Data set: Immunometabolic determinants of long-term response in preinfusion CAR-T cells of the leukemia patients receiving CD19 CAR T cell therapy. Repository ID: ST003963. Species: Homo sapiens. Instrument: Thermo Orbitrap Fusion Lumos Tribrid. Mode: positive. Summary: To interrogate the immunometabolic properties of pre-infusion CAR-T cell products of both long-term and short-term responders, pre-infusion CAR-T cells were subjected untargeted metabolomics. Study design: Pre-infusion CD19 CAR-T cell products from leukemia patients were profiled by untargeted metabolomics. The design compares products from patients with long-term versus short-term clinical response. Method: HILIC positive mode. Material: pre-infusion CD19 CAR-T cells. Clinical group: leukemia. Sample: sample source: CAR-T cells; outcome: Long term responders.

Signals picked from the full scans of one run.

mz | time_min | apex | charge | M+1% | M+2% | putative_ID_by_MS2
124.0869 | 2.47 | 4.2e7 | - | - | - |
98.0712 | 2.47 | 1.7e7 | - | - | - | C4H8N3+
83.0603 | 2.47 | 6.0e6 | - | - | - | C4H7N2+
81.0447 | 2.47 | 5.8e6 | - | - | - | C4H5N2+
113.0709 | 2.47 | 5.0e6 | - | - | - |
99.0552 | 2.47 | 4.8e6 | - | - | - | C4H7N2O+
163.0978 | 2.47 | 3.4e6 | - | - | - | C8H11N4+
140.0818 | 2.47 | 2.7e6 | - | - | - | C6H10N3O+
101.0709 | 2.47 | 2.5e6 | - | - | - |
110.0712 | 2.47 | 2.4e6 | - | - | - | C5H8N3+
136.0869 | 2.47 | 1.9e6 | - | - | - |
372.2434 | 2.51 | 3.3e7 | 1 | 27 | 3 |
74.0965 | 2.51 | 1.1e7 | - | - | - |
470.2590 | 2.51 | 4.6e6 | 1 | 35 | 6 |
85.0760 | 2.56 | 7.2e6 | 1 | 4 | - | C4H9N2+
83.0603 | 2.57 | 2.4e6 | - | - | - | C4H7N2+
100.0756 | 2.57 | 2.2e6 | - | - | - |
124.0869 | 2.58 | 1.0e7 | - | - | - |
98.0712 | 2.58 | 3.7e6 | - | - | - |
74.0964 | 2.59 | 1.4e7 | - | - | - |
124.0870 | 2.59 | 2.6e6 | - | - | - |
98.0712 | 2.65 | 3.0e6 | - | - | - | C4H8N3+
136.0617 | 2.65 | 3.0e6 | - | - | - | Adenine, C5H5N5 [M+H]+
100.0756 | 2.66 | 2.5e6 | - | - | - |
124.0869 | 2.69 | 2.4e7 | - | - | - | C6H10N3+
85.0760 | 2.69 | 1.0e7 | - | - | - |
98.0712 | 2.69 | 9.1e6 | - | - | - | C4H8N3+
81.0446 | 2.69 | 3.0e6 | - | - | - | C4H5N2+
110.0712 | 2.69 | 2.6e6 | - | - | - |
124.0869 | 2.72 | 3.4e7 | - | - | - | C6H10N3+
98.0712 | 2.72 | 1.5e7 | - | - | - | C4H8N3+
85.0760 | 2.72 | 9.0e6 | - | - | - |
81.0447 | 2.72 | 4.9e6 | - | - | - | C4H5N2+
83.0603 | 2.72 | 4.7e6 | - | - | - | C4H7N2+
113.0709 | 2.72 | 3.6e6 | - | - | - |
99.0552 | 2.72 | 3.0e6 | - | - | - | C4H7N2O+
140.0818 | 2.72 | 2.3e6 | - | - | - | C6H10N3O+
122.0713 | 2.72 | 1.9e6 | - | - | - |
247.0939 | 2.76 | 2.4e6 | - | - | - | C10H11N6O2+
124.0869 | 2.78 | 3.1e7 | - | - | - |
358.2278 | 2.78 | 2.3e7 | 1 | 26 | - | C24H28N3+
98.0712 | 2.78 | 1.2e7 | - | - | - | C4H8N3+
83.0603 | 2.78 | 5.2e6 | 1 | 4 | - | C4H7N2+
81.0447 | 2.78 | 4.2e6 | - | - | - | C4H5N2+
113.0708 | 2.78 | 3.9e6 | - | - | - | C5H9N2O+
110.0712 | 2.78 | 3.1e6 | - | - | - | C5H8N3+
99.0552 | 2.78 | 3.1e6 | - | - | - | C4H7N2O+
101.0709 | 2.78 | 3.0e6 | - | - | - |
140.0818 | 2.78 | 2.0e6 | - | - | - | C6H10N3O+
122.0713 | 2.78 | 1.8e6 | - | - | - |
85.0760 | 2.79 | 7.4e6 | 1 | 9 | - |
136.0617 | 2.81 | 2.7e6 | - | - | - | C5H6N5+
124.0869 | 2.85 | 4.0e7 | - | - | - |
98.0712 | 2.85 | 1.7e7 | - | - | - | C4H8N3+
83.0603 | 2.85 | 4.4e6 | - | - | - |
81.0447 | 2.85 | 4.3e6 | - | - | - | C4H5N2+
99.0552 | 2.85 | 2.5e6 | - | - | - | C4H7N2O+
140.0817 | 2.85 | 2.3e6 | - | - | - | C6H10N3O+
85.0760 | 2.88 | 5.4e6 | 1 | 4 | - |
124.0869 | 2.96 | 2.4e7 | - | - | - |
98.0712 | 2.96 | 1.0e7 | - | - | - | C4H8N3+
85.0760 | 2.96 | 6.7e6 | 1 | 5 | - |
81.0446 | 2.96 | 3.3e6 | - | - | - |
97.0759 | 2.96 | 2.6e6 | - | - | - | C5H9N2+
113.0708 | 2.96 | 2.5e6 | - | - | - | C5H9N2O+
99.0552 | 2.96 | 2.1e6 | - | - | - | C4H7N2O+
344.2121 | 3.00 | 8.3e6 | 1 | 25 | - | C23H26N3+
124.0869 | 3.01 | 2.8e7 | - | - | - |
98.0712 | 3.01 | 1.2e7 | 1 | 5 | - | C4H8N3+
85.0760 | 3.01 | 8.5e6 | 1 | 5 | - |
83.0603 | 3.01 | 3.7e6 | - | - | - |
81.0446 | 3.01 | 3.6e6 | 1 | 6 | - |
113.0708 | 3.01 | 3.0e6 | - | - | - | C5H9N2O+
99.0552 | 3.01 | 2.5e6 | - | - | - | C4H7N2O+
97.0759 | 3.01 | 2.3e6 | - | - | - | C5H9N2+
101.0709 | 3.01 | 2.0e6 | - | - | - | C4H9N2O+
136.0617 | 3.04 | 2.7e6 | - | - | - | C5H6N5+
97.0759 | 3.04 | 1.8e6 | - | - | - |
124.0869 | 3.08 | 2.0e7 | - | - | - |
98.0712 | 3.08 | 9.0e6 | - | - | - |
85.0760 | 3.08 | 7.4e6 | 1 | 5 | - |
81.0446 | 3.08 | 2.7e6 | - | - | - | C4H5N2+
99.0552 | 3.08 | 2.2e6 | - | - | - | C4H7N2O+
124.0869 | 3.18 | 2.1e7 | - | - | - |
98.0712 | 3.18 | 1.1e7 | - | - | - | C4H8N3+
85.0760 | 3.18 | 5.5e6 | 1 | 4 | - |
83.0603 | 3.18 | 3.1e6 | - | - | - |
81.0446 | 3.18 | 3.0e6 | - | - | - | C4H5N2+
113.0708 | 3.18 | 2.2e6 | - | - | - |
99.0552 | 3.18 | 2.1e6 | - | - | - |
97.0759 | 3.18 | 2.0e6 | - | - | - |
124.0869 | 3.22 | 9.9e6 | - | - | - |
98.0712 | 3.22 | 5.7e6 | - | - | - | C4H8N3+
124.0869 | 3.36 | 6.3e6 | - | - | - |
98.0712 | 3.36 | 3.9e6 | - | - | - | C4H8N3+
136.0617 | 3.37 | 2.3e6 | - | - | - |
101.0709 | 3.41 | 2.5e6 | - | - | - |
97.0759 | 3.41 | 2.5e6 | - | - | - | C5H9N2+
83.0603 | 3.41 | 2.4e6 | 1 | 4 | - |
110.0712 | 3.41 | 2.0e6 | - | - | - |
99.0552 | 3.41 | 1.7e6 | - | - | - | C4H7N2O+
124.0869 | 3.43 | 2.1e7 | - | - | - |
98.0712 | 3.43 | 1.5e7 | - | - | - |
122.0966 | 3.43 | 4.6e6 | - | - | - | C8H12N+
85.0760 | 3.43 | 2.7e6 | - | - | - |
81.0447 | 3.43 | 2.5e6 | - | - | - | C4H5N2+
125.1073 | 3.50 | 1.9e6 | - | - | - | C7H13N2+
124.0869 | 3.54 | 1.5e7 | - | - | - |
98.0712 | 3.54 | 1.3e7 | - | - | - | C4H8N3+
85.0760 | 3.54 | 6.2e6 | - | - | - |
97.0759 | 3.54 | 3.2e6 | 1 | 6 | - | C5H9N2+
83.0603 | 3.54 | 2.0e6 | - | - | - |
81.0446 | 3.54 | 1.8e6 | - | - | - | C4H5N2+
115.0865 | 3.56 | 1.9e6 | - | - | - | C5H11N2O+
124.0869 | 3.59 | 4.8e6 | - | - | - |
98.0712 | 3.59 | 3.6e6 | - | - | - | C4H8N3+
85.0760 | 3.59 | 2.9e6 | - | - | - |
98.0712 | 3.66 | 1.6e7 | - | - | - | C4H8N3+
124.0869 | 3.66 | 1.4e7 | - | - | - |
85.0760 | 3.66 | 5.3e6 | - | - | - | C4H9N2+
81.0446 | 3.66 | 1.6e6 | - | - | - | C4H5N2+
85.0760 | 3.72 | 7.4e6 | - | - | - | C4H9N2+
98.0712 | 3.72 | 7.3e6 | - | - | - | C4H8N3+
124.0869 | 3.72 | 6.9e6 | - | - | - |
124.0869 | 3.76 | 1.3e7 | - | - | - |
85.0760 | 3.76 | 5.0e6 | - | - | - |
98.0712 | 3.80 | 4.6e6 | - | - | - |
124.0869 | 3.80 | 4.3e6 | - | - | - |
85.0760 | 3.95 | 6.8e6 | - | - | - | C4H9N2+
98.0712 | 3.95 | 5.7e6 | - | - | - | C4H8N3+
130.1590 | 3.95 | 4.9e6 | - | - | - |
124.0869 | 3.95 | 3.6e6 | - | - | - |
98.0712 | 3.99 | 8.4e6 | 1 | 6 | 8 | C4H8N3+
124.0869 | 4.00 | 5.9e6 | - | - | - |
85.0760 | 4.00 | 4.0e6 | 1 | 4 | - | C4H9N2+
98.0712 | 4.02 | 4.8e6 | 1 | 11 | - | C4H8N3+
98.0712 | 4.12 | 6.0e6 | - | - | - | C4H8N3+
124.0869 | 4.12 | 3.8e6 | - | - | - |
85.0760 | 4.12 | 2.6e6 | - | - | - | C4H9N2+
124.0869 | 4.17 | 6.4e6 | - | - | - |
85.0759 | 4.17 | 2.3e6 | - | - | - | C4H9N2+
786.6000 | 4.18 | 1.1e7 | - | - | - | PC 36:2, C44H84NO8P [M+H]+
782.5690 | 4.18 | 4.3e6 | 1 | 47 | - |
136.0617 | 4.18 | 1.8e6 | - | - | - |
784.5843 | 4.20 | 5.1e6 | 1 | 51 | - |
787.6036 | 4.20 | 5.1e6 | - | - | - |
98.0712 | 4.22 | 1.8e7 | - | - | - |
85.0760 | 4.22 | 7.1e6 | - | - | - |
124.0869 | 4.22 | 7.0e6 | - | - | - |
97.0759 | 4.23 | 2.0e6 | - | - | - | C5H9N2+
122.0964 | 4.26 | 3.3e6 | - | - | - | C8H12N+
788.6136 | 4.27 | 3.7e6 | 1 | 44 | 11 |
760.5846 | 4.28 | 2.5e7 | 1 | 45 | 12 | PC 34:1, C42H82NO8P [M+H]+
758.5692 | 4.28 | 5.9e6 | 1 | 49 | - | C42H81NO8P+
732.5536 | 4.33 | 4.7e6 | 1 | 44 | - |
724.5277 | 4.33 | 2.2e6 | 1 | 45 | 14 | C41H75NO7P+
734.5676 | 4.37 | 1.8e6 | 1 | 43 | 11 |
768.5528 | 4.41 | 2.2e6 | 1 | 44 | - |
706.5378 | 4.41 | 1.9e6 | 1 | 39 | 13 | PC 30:0, C38H76NO8P [M+H]+
253.1448 | 4.45 | 2.3e6 | 1 | 17 | - |
202.2165 | 4.46 | 3.1e7 | - | - | - |
186.2217 | 4.46 | 2.1e7 | 1 | 13 | 1 | Tributylamine, C12H27N [M+H]+
74.0964 | 4.46 | 2.0e6 | - | - | - |
203.2197 | 4.49 | 2.1e6 | 1 | 5 | - |
98.0712 | 4.50 | 3.2e6 | - | - | - |
98.0712 | 4.55 | 2.7e6 | - | - | - |
130.1590 | 4.62 | 9.7e6 | - | - | - |
137.0457 | 4.71 | 7.2e6 | 1 | 5 | - |
703.5747 | 4.73 | 1.7e7 | 1 | 44 | 11 |
74.0964 | 4.81 | 1.2e7 | 1 | 4 | - |
74.0964 | 4.86 | 1.3e7 | - | - | - |
524.3711 | 4.86 | 2.2e6 | 1 | 31 | 5 | LPC 18:0, C26H54NO7P [M+H]+
74.0964 | 4.89 | 1.4e7 | 1 | 4 | - |
496.3400 | 4.90 | 4.5e6 | 1 | 26 | 4 | LPC 16:0, C24H50NO7P [M+H]+
627.5347 | 4.93 | 4.0e6 | 1 | 44 | 22 | C41H71O4+
113.1073 | 5.01 | 3.2e6 | 1 | 6 | - | C6H13N2+
199.0012 | 5.09 | 2.1e6 | 1 | 7 | 40 |
136.0617 | 5.12 | 6.2e6 | 1 | 6 | - | Adenine, C5H5N5 [M+H]+
74.0965 | 5.17 | 1.8e7 | 1 | 5 | - |
103.0866 | 5.17 | 2.4e6 | 1 | 4 | - | C4H11N2O+
74.0964 | 5.19 | 1.8e7 | 1 | 5 | - |
74.0964 | 5.27 | 1.4e7 | - | - | - |
158.1539 | 5.32 | 1.8e6 | 1 | 9 | - |
74.0964 | 5.34 | 1.1e7 | - | - | - |
74.0965 | 5.41 | 5.0e6 | - | - | - |
137.0457 | 5.45 | 2.4e6 | 1 | 5 | - |
713.0666 | 5.55 | 3.2e6 | 1 | 10 | 77 |
711.0696 | 5.55 | 2.7e6 | 1 | 12 | - |
104.1069 | 5.59 | 5.9e7 | 1 | 0 | - |
208.1161 | 5.59 | 1.8e7 | 1 | 11 | 1 |
105.1101 | 5.59 | 3.5e6 | 1 | 2 | - |
118.0862 | 5.69 | 5.5e6 | 1 | 6 | - |
233.0544 | 5.76 | 2.9e6 | 1 | 6 | 38 |
100.0869 | 5.91 | 2.4e6 | 1 | 4 | - | C4H10N3+
121.0841 | 5.96 | 1.4e7 | - | - | - |
104.0575 | 6.04 | 7.2e6 | 1 | 7 | 1 |
211.0535 | 6.04 | 5.7e6 | 1 | 10 | - |
119.0685 | 6.04 | 2.2e6 | - | - | - |
167.0897 | 6.05 | 1.3e8 | 1 | 9 | - |
121.0841 | 6.05 | 6.4e7 | 1 | 8 | - |
166.0866 | 6.05 | 2.0e6 | - | - | - | C9H12NO2+
167.1628 | 6.12 | 1.1e7 | 1 | 7 | 1 |
118.0862 | 6.14 | 5.8e6 | 1 | 5 | - |
333.0386 | 6.30 | 2.0e6 | 1 | 9 | - |
189.0049 | 6.30 | 2.0e6 | 1 | 4 | - |
311.0567 | 6.30 | 1.7e6 | 1 | 10 | - |
355.0204 | 6.30 | 1.7e6 | 1 | 10 | - |
167.0229 | 6.31 | 6.3e6 | 1 | 4 | 1 |
74.0964 | 6.33 | 2.1e6 | - | - | - |
197.0492 | 6.35 | 8.5e6 | - | - | - |
188.0918 | 6.35 | 5.7e6 | 1 | 8 | 1 | C8H14NO4+
265.1118 | 6.36 | 2.9e6 | 1 | 14 | 5 | C12H17N4OS+
219.0312 | 6.36 | 2.1e6 | - | - | - |
104.9923 | 6.40 | 2.6e6 | 1 | 3 | - |
186.9955 | 6.41 | 1.7e6 | 1 | 5 | - |
156.0421 | 6.52 | 4.0e6 | 1 | 6 | 8 |
218.9433 | 6.53 | 5.7e6 | - | - | - |
234.9173 | 6.55 | 7.3e7 | 1 | 4 | 22 |
136.9401 | 6.55 | 6.6e7 | 1 | 2 | 15 |
528.8482 | 6.55 | 1.1e7 | 1 | 12 | 46 |
316.9204 | 6.55 | 8.1e6 | 1 | 7 | 22 |
414.8974 | 6.55 | 3.5e6 | 1 | 10 | 30 |
332.8944 | 6.56 | 7.1e7 | 1 | 7 | 29 |
430.8713 | 6.56 | 1.3e7 | 1 | 9 | 36 |
626.8251 | 6.56 | 6.4e6 | 1 | 13 | 49 |
336.8904 | 6.56 | 2.3e6 | 1 | 5 | 4 |
512.8742 | 6.56 | 2.1e6 | 1 | 13 | 37 |
112.8956 | 6.56 | 2.1e6 | - | - | - |
118.0862 | 6.63 | 2.1e6 | 1 | 5 | - |
204.1230 | 6.73 | 2.6e6 | 1 | 10 | - | Acetylcarnitine, C9H17NO4 [M+H]+
80.1309 | 6.76 | 3.8e6 | - | - | - |
136.0617 | 6.77 | 3.5e6 | - | - | - | Adenine, C5H5N5 [M+H]+
113.1072 | 6.81 | 1.8e6 | - | - | - | C6H13N2+
126.1365 | 6.83 | 4.1e7 | 1 | 6 | 1 |
80.1309 | 6.83 | 1.9e7 | 1 | 5 | - |
170.1003 | 6.83 | 5.0e6 | 1 | 5 | - |
80.1310 | 6.86 | 1.3e7 | - | - | - |
188.0918 | 6.86 | 3.2e6 | 1 | 9 | - | C8H14NO4+
116.0706 | 6.89 | 1.0e7 | 1 | 5 | - | C5H10NO2+
126.0220 | 6.90 | 4.5e6 | 1 | 3 | 4 |
131.1178 | 6.90 | 2.0e6 | 1 | 6 | - |
170.1003 | 6.91 | 5.7e6 | - | - | - |
169.9858 | 6.91 | 4.4e6 | 1 | 2 | 3 |
160.0345 | 6.91 | 2.9e6 | 1 | 8 | - |
251.9889 | 6.91 | 1.8e6 | - | - | - |
334.1066 | 6.92 | 3.7e6 | - | - | - |
333.9922 | 6.92 | 2.1e6 | - | - | - |
244.9541 | 6.95 | 4.5e6 | - | - | - |
408.9604 | 6.96 | 2.0e6 | - | - | - |
254.9829 | 6.97 | 6.0e6 | - | - | - |
638.0124 | 6.97 | 2.6e6 | 2 | 44 | - |
761.5181 | 6.97 | 2.3e6 | - | - | - |
268.9986 | 6.98 | 1.1e9 | 1 | 7 | 1 |
433.0047 | 6.98 | 4.0e8 | 1 | 11 | 2 |
351.0017 | 6.98 | 3.8e8 | 1 | 9 | 2 |
186.9954 | 6.98 | 3.7e8 | 1 | 5 | 1 |
515.0077 | 6.98 | 2.9e8 | 1 | 12 | 3 |
104.9923 | 6.98 | 1.7e8 | 1 | 2 | - |
597.0109 | 6.98 | 1.6e8 | 1 | 15 | 4 |
679.0136 | 6.98 | 9.1e7 | 1 | 18 | 5 |
761.0164 | 6.98 | 5.4e7 | 1 | 20 | 5 |
720.0152 | 6.98 | 6.0e6 | 1 | 14 | - |
178.2856 | 6.98 | 3.0e6 | - | - | - |
418.9893 | 6.98 | 2.4e6 | - | - | - |
500.9923 | 6.98 | 2.2e6 | - | - | - |
75.4456 | 6.98 | 2.0e6 | - | - | - |
490.9633 | 6.98 | 1.9e6 | - | - | - |
720.5168 | 6.98 | 1.8e6 | 2 | 46 | - |
336.9862 | 6.98 | 1.8e6 | - | - | - |
326.9571 | 6.98 | 1.7e6 | - | - | - |
202.2165 | 7.05 | 2.6e6 | - | - | - | C12H28NO+
189.0048 | 7.14 | 2.0e6 | - | - | - |
283.0699 | 7.20 | 1.2e7 | 1 | 8 | 1 |
365.0729 | 7.20 | 3.4e6 | 1 | 11 | 5 |
447.0761 | 7.20 | 2.4e6 | 1 | 14 | 4 |
239.1061 | 7.35 | 5.8e7 | 1 | 9 | 4 |
261.0880 | 7.35 | 3.3e7 | 1 | 8 | 4 |
499.1866 | 7.35 | 3.5e6 | 1 | 18 | 7 | C8H18N2O4S [2M+Na]+
521.1685 | 7.35 | 1.9e6 | 1 | 24 | 10 |
162.1124 | 7.60 | 2.9e6 | 1 | 7 | - | C7H16NO3+
268.9985 | 7.73 | 2.7e6 | 1 | 6 | - |
268.9985 | 7.84 | 6.5e6 | 1 | 7 | - |
186.9954 | 7.84 | 2.1e6 | 1 | 5 | - |
433.0046 | 7.84 | 1.8e6 | - | - | - |
351.0016 | 7.84 | 1.7e6 | - | - | - |
335.0950 | 7.90 | 5.2e6 | 1 | 13 | 2 | C11H20NaO10+
268.9985 | 7.96 | 1.7e6 | - | - | - |
365.1054 | 7.97 | 1.5e7 | 1 | 14 | 3 |
268.9985 | 8.10 | 1.7e6 | - | - | - |
258.1102 | 8.19 | 1.1e7 | 1 | 9 | 1 | C8H21NO6P+
280.0921 | 8.20 | 6.4e6 | - | - | - | C8H20NO6P [M+Na]+
147.0765 | 8.22 | 4.5e6 | 1 | 5 | - | Glutamine, C5H10N2O3 [M+H]+
130.0499 | 8.22 | 3.0e6 | 1 | 6 | - |
268.9985 | 8.31 | 1.8e6 | 1 | 6 | - |
216.0631 | 8.38 | 2.2e6 | 1 | 6 | - |
268.9985 | 8.39 | 2.1e6 | - | - | - |
238.0452 | 8.40 | 2.1e6 | 1 | 5 | - |
268.9985 | 8.46 | 3.8e6 | 1 | 6 | - |
348.0704 | 8.54 | 3.1e7 | 1 | 11 | 2 |
370.0522 | 8.54 | 6.7e6 | 1 | 11 | 2 | adenosine 5'-monophosphate, C10H14N5O7P [M+Na]+
136.0617 | 8.56 | 7.7e6 | 1 | 6 | - | Adenine, C5H5N5 [M+H]+
247.0939 | 8.60 | 2.6e6 | 1 | 11 | - | C10H11N6O2+
325.0433 | 8.65 | 1.8e6 | 1 | 10 | 3 |
148.0605 | 8.72 | 1.4e7 | 1 | 11 | 1 |
148.0605 | 8.74 | 2.8e7 | 1 | 6 | 1 |
130.0499 | 8.74 | 5.8e6 | 1 | 5 | - |
84.0444 | 8.74 | 3.3e6 | 1 | 5 | - | C4H6NO+
349.0544 | 8.74 | 1.8e6 | 1 | 10 | 2 |
308.0913 | 8.79 | 5.0e6 | 1 | 10 | 4 |
416.8606 | 8.80 | 2.6e6 | 1 | 5 | 3 |
280.9643 | 8.82 | 2.2e6 | 1 | 5 | 3 |
98.0712 | 8.82 | 2.1e6 | 1 | 3 | - | C4H8N3+
324.0593 | 8.93 | 2.5e6 | 1 | 8 | 2 |
364.0654 | 8.99 | 5.7e6 | 1 | 9 | 2 |
98.0712 | 9.01 | 4.4e6 | - | - | - | C4H8N3+
381.1004 | 9.06 | 2.5e7 | 1 | 14 | 3 | Lactobionic acid, C12H22O12 [M+Na]+
359.1185 | 9.06 | 7.1e6 | 1 | 14 | 3 | Lactobionic acid, C12H22O12 [M+H]+
376.1451 | 9.06 | 6.8e6 | 1 | 13 | 3 | Lactobionic acid, C12H22O12 [M+NH4]+
179.0551 | 9.06 | 3.7e6 | 1 | 6 | - |
133.0495 | 9.06 | 1.8e6 | 1 | 5 | - |
560.0786 | 9.07 | 2.3e6 | 1 | 16 | 4 | C15H24N5O14P2+
118.0862 | 9.08 | 2.2e6 | - | - | - |
175.1190 | 9.11 | 4.8e6 | 1 | 6 | - | Arginine, C6H14N4O2 [M+H]+
142.0264 | 9.11 | 1.8e6 | - | - | - |
184.0734 | 9.28 | 1.3e7 | 1 | 5 | - | C5H15NO4P+
98.0712 | 9.47 | 1.6e7 | 1 | 5 | - | C4H8N3+
159.1128 | 9.47 | 1.9e6 | - | - | - |
113.1073 | 9.47 | 1.9e6 | - | - | - | C6H13N2+
159.1128 | 9.65 | 1.7e6 | - | - | - |
124.0869 | 9.66 | 2.7e6 | - | - | - |
98.0712 | 9.72 | 1.3e7 | - | - | - | C4H8N3+
113.1073 | 9.74 | 2.0e6 | - | - | - | C6H13N2+
165.0509 | 9.78 | 7.3e6 | 1 | 3 | 15 |
142.0349 | 9.78 | 2.2e6 | 1 | 3 | 13 |
159.1128 | 9.79 | 2.0e6 | - | - | - |
98.0712 | 9.81 | 1.4e7 | 1 | 4 | - | C4H8N3+
98.0712 | 9.92 | 1.5e7 | - | - | - | C4H8N3+
124.0869 | 9.93 | 3.0e6 | - | - | - |
159.1128 | 9.97 | 1.6e6 | - | - | - |
124.0869 | 10.01 | 2.5e6 | - | - | - |
98.0712 | 10.09 | 1.2e7 | - | - | - | C4H8N3+
98.0713 | 10.10 | 9.3e6 | - | - | - | C4H8N3+
98.0712 | 10.19 | 1.2e7 | - | - | - | C4H8N3+
124.0869 | 10.20 | 2.8e6 | 1 | 7 | - |
98.0713 | 10.26 | 7.9e6 | - | - | - | C4H8N3+
113.1073 | 10.27 | 1.7e6 | - | - | - |
98.0713 | 10.36 | 9.6e6 | - | - | - | C4H8N3+
98.0713 | 10.43 | 7.0e6 | - | - | - | C4H8N3+
98.0712 | 10.50 | 1.0e7 | - | - | - | C4H8N3+
98.0712 | 10.54 | 5.8e6 | - | - | - | C4H8N3+
98.0712 | 10.62 | 1.0e7 | - | - | - | C4H8N3+
118.0862 | 10.70 | 2.7e6 | - | - | - |
136.0617 | 10.72 | 6.9e6 | 1 | 5 | - | Adenine, C5H5N5 [M+H]+
118.0862 | 10.75 | 2.0e6 | - | - | - |
199.0012 | 10.88 | 2.6e6 | - | - | - |
118.0862 | 10.95 | 2.3e6 | - | - | - |
159.1128 | 11.02 | 2.2e6 | - | - | - |
159.1128 | 11.10 | 2.1e6 | - | - | - |
155.9742 | 11.15 | 1.7e6 | - | - | - |
131.1179 | 11.16 | 3.4e6 | 1 | 7 | - |
140.0018 | 11.32 | 4.7e6 | - | - | - |
155.9742 | 11.32 | 2.2e6 | - | - | - |
118.0862 | 11.33 | 2.3e6 | - | - | - |
181.0285 | 11.41 | 3.0e6 | 1 | 8 | - |
155.9742 | 11.41 | 2.4e6 | - | - | - |
118.0862 | 11.41 | 2.2e6 | - | - | - |
113.1073 | 11.50 | 2.4e6 | - | - | - | C6H13N2+
124.0523 | 11.51 | 1.9e6 | - | - | - |
202.2165 | 11.61 | 3.9e6 | - | - | - |
98.0712 | 11.70 | 1.4e7 | 1 | 4 | 3 | C4H8N3+
124.0869 | 11.70 | 4.0e6 | 1 | 7 | 1 | C6H10N3+
159.1128 | 11.70 | 2.3e6 | 1 | 9 | - | C7H15N2O2+
124.0869 | 11.81 | 2.0e6 | 1 | 7 | - |
98.0712 | 12.17 | 1.8e6 | 1 | 4 | - | C4H8N3+
124.0869 | 12.17 | 1.7e6 | - | - | - |
85.0760 | 12.54 | 1.8e6 | - | - | - |
124.0869 | 12.71 | 1.7e6 | - | - | - |
124.0869 | 13.19 | 2.0e6 | 1 | 6 | - |
122.0964 | 13.23 | 2.3e6 | - | - | - | C8H12N+
122.0964 | 13.33 | 2.6e6 | - | - | - | C8H12N+
124.0869 | 13.33 | 2.2e6 | - | - | - |
122.0964 | 13.40 | 2.7e6 | - | - | - | C8H12N+
124.0869 | 13.43 | 4.5e6 | 1 | 6 | - |
98.0712 | 13.43 | 1.9e6 | - | - | - | C4H8N3+
85.0760 | 13.44 | 2.1e6 | - | - | - |
122.0964 | 13.48 | 2.9e6 | - | - | - | C8H12N+
124.0869 | 13.48 | 2.0e6 | - | - | - |
124.0869 | 13.60 | 4.8e6 | - | - | - |
85.0760 | 13.60 | 3.0e6 | - | - | - |
98.0712 | 13.60 | 1.8e6 | - | - | - | C4H8N3+
124.0869 | 13.68 | 4.6e6 | 1 | 7 | - |
85.0760 | 13.68 | 3.0e6 | - | - | - |
98.0712 | 13.68 | 1.9e6 | 1 | 4 | - | C4H8N3+
122.0964 | 13.71 | 3.5e6 | - | - | - | C8H12N+
124.0869 | 13.75 | 5.0e6 | - | - | - |
98.0712 | 13.75 | 1.9e6 | - | - | - | C4H8N3+
124.0869 | 13.82 | 5.6e6 | - | - | - |
98.0712 | 13.84 | 1.9e6 | - | - | - | C4H8N3+
85.0760 | 13.88 | 4.3e6 | - | - | - | C4H9N2+
122.0964 | 13.90 | 4.1e6 | - | - | - | C8H12N+
